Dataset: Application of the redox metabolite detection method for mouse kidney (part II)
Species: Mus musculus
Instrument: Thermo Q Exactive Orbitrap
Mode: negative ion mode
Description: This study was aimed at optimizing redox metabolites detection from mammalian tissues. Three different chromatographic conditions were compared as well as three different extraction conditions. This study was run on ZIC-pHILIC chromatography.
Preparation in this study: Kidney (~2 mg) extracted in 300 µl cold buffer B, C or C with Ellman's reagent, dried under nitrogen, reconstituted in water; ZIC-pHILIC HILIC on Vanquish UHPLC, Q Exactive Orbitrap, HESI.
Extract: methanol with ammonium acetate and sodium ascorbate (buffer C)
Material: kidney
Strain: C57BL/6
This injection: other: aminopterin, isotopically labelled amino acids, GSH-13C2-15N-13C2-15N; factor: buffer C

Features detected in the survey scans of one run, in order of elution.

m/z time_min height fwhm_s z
557.079 10.32 3.6e5 10 1
260.089 10.32 1.8e5 16 -
115.076 10.34 5.9e5 158 -
261.028 10.34 1.4e5 21 -
112.988 10.34 1.1e5 28 -
503.162 10.34 1.1e5 28 -
579.060 10.34 8.8e4 7 -
415.037 10.34 7.2e4 13 -
330.131 10.34 7.2e4 13 -
421.039 10.38 3.4e5 16 1
233.078 10.38 2.4e5 13 -
561.050 10.38 2.4e5 10 1
329.964 10.38 1.5e5 12 -
555.063 10.38 1.3e5 10 1
228.997 10.38 1.3e5 12 -
331.960 10.38 8.9e4 11 -
88.040 10.38 8.7e4 26 -
182.964 10.38 8.1e4 13 -
168.955 10.38 7.6e4 15 -
369.022 10.40 4.9e5 10 1
266.088 10.41 6.2e5 13 -
73.030 10.41 3.5e5 161 -
267.073 10.41 3.1e5 12 -
695.091 10.41 2.7e5 9 1
120.012 10.41 2.5e5 15 -
129.092 10.41 2.4e5 282 -
260.999 10.41 2.3e5 10 -
380.048 10.41 1.5e5 15 -
281.126 10.41 1.5e5 12 -
127.004 10.41 1.2e5 56 -
250.947 10.41 1.1e5 15 -
587.065 10.41 9.6e4 7 -
341.073 10.41 9.2e4 22 -
386.067 10.41 9.1e4 9 1
118.041 10.41 8.0e4 13 -
268.050 10.43 5.4e5 26 -
275.125 10.43 2.3e5 12 1
246.073 10.43 1.1e5 16 -
283.141 10.43 8.7e4 15 -
76.970 10.45 4.9e5 139 -
231.028 10.45 4.8e5 12 -
319.115 10.45 1.8e5 15 1
173.518 10.45 1.7e5 13 -
116.960 10.45 1.2e5 39 -
151.985 10.45 9.3e4 9 -
354.021 10.45 9.1e4 6 -
429.152 10.45 8.6e4 12 1
488.059 10.47 3.6e5 9 1
403.074 10.47 9.8e4 9 -
369.032 10.49 2.2e5 10 -
161.994 10.49 2.0e5 17 -
283.070 10.49 1.9e5 11 -
236.023 10.49 1.5e5 13 -
303.013 10.49 9.7e4 14 -
355.089 10.49 8.1e4 30 -
381.091 10.49 7.7e4 12 -
269.053 10.49 7.4e4 22 -
189.004 10.49 7.3e4 11 -
608.019 10.49 7.2e4 7 -
336.994 10.51 1.8e5 10 -
292.013 10.51 1.3e5 27 -
622.072 10.51 9.9e4 15 -
307.007 10.52 6.6e5 11 -
333.027 10.52 4.6e5 13 1
377.017 10.52 4.6e5 11 1
351.038 10.52 4.4e5 13 -
395.028 10.52 3.8e5 11 1
393.049 10.52 3.5e5 10 1
276.084 10.52 3.5e5 11 1
411.060 10.52 2.7e5 8 1
133.008 10.52 2.3e5 11 -
116.983 10.52 2.1e5 35 -
140.006 10.52 1.8e5 11 -
230.997 10.52 1.8e5 10 -
287.136 10.52 1.8e5 14 -
330.953 10.52 1.7e5 7 -
394.032 10.52 1.3e5 8 -
332.031 10.52 1.3e5 12 -
392.052 10.52 1.0e5 7 -
274.981 10.52 1.0e5 10 -
366.974 10.52 1.0e5 10 -
227.033 10.52 9.3e4 12 -
244.976 10.52 9.3e4 13 -
245.007 10.52 9.2e4 9 -
154.015 10.52 8.8e4 9 -
444.033 10.52 7.3e4 17 -
296.983 10.52 7.2e4 14 -
282.065 10.56 5.6e5 13 -
219.978 10.56 4.9e5 13 -
326.989 10.56 4.7e5 11 1
259.971 10.56 4.6e5 15 -
357.948 10.56 4.0e5 14 -
201.004 10.56 3.9e5 22 -
96.973 10.56 2.6e5 11 -
291.012 10.56 2.5e5 13 -
455.925 10.56 2.5e5 14 -
261.007 10.56 2.1e5 14 -
369.082 10.56 2.0e5 12 -
319.012 10.56 1.9e5 11 1
400.990 10.56 1.5e5 9 -
